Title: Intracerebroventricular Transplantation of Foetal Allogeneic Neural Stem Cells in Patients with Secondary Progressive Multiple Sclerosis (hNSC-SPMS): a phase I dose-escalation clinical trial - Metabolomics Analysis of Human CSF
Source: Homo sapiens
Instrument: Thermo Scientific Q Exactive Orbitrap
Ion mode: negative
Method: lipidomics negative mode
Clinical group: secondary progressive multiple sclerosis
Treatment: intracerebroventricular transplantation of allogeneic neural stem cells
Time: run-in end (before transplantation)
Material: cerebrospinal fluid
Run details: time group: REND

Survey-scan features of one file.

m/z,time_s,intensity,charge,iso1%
204.1237,3,7.1e3,-,-
256.8660,4,1.1e4,-,-
374.0459,5,9.1e3,-,-
164.0457,5,7.9e3,-,-
316.1781,5,7.7e3,-,-
156.0769,6,7.8e3,-,-
248.1042,6,7.8e3,-,-
244.1556,6,7.0e3,-,-
177.0856,6,8.9e3,-,-
282.1827,6,8.7e3,-,-
746.1392,6,9.6e3,-,-
183.1021,6,9.3e3,-,-
263.1405,6,9.1e3,-,-
276.1467,6,8.2e3,-,-
172.0618,6,7.5e3,-,-
182.1009,6,7.3e3,-,-
168.0851,6,7.1e3,-,-
129.0545,6,7.0e3,-,-
146.0350,7,7.6e3,-,-
196.1167,7,6.7e3,-,-
271.1666,8,8.0e3,-,-
149.0598,8,7.2e3,-,-
211.1337,8,8.4e3,-,-
198.0880,8,8.4e3,-,-
226.1560,9,8.7e3,-,-
195.0506,12,1.1e5,-,-
684.4978,13,1.3e5,-,-
462.6458,13,1.2e5,-,-
350.9014,13,1.0e5,-,-
316.9870,14,9.5e4,-,-
200.9448,14,8.5e4,-,-
772.6874,15,1.3e5,-,-
572.1127,15,1.2e5,-,-
378.8941,15,1.2e5,-,-
472.7129,15,1.2e5,-,-
204.9413,15,1.2e5,-,-
644.5927,15,1.2e5,-,-
796.7313,15,1.2e5,-,-
332.8384,15,1.1e5,-,-
794.7351,15,1.1e5,-,-
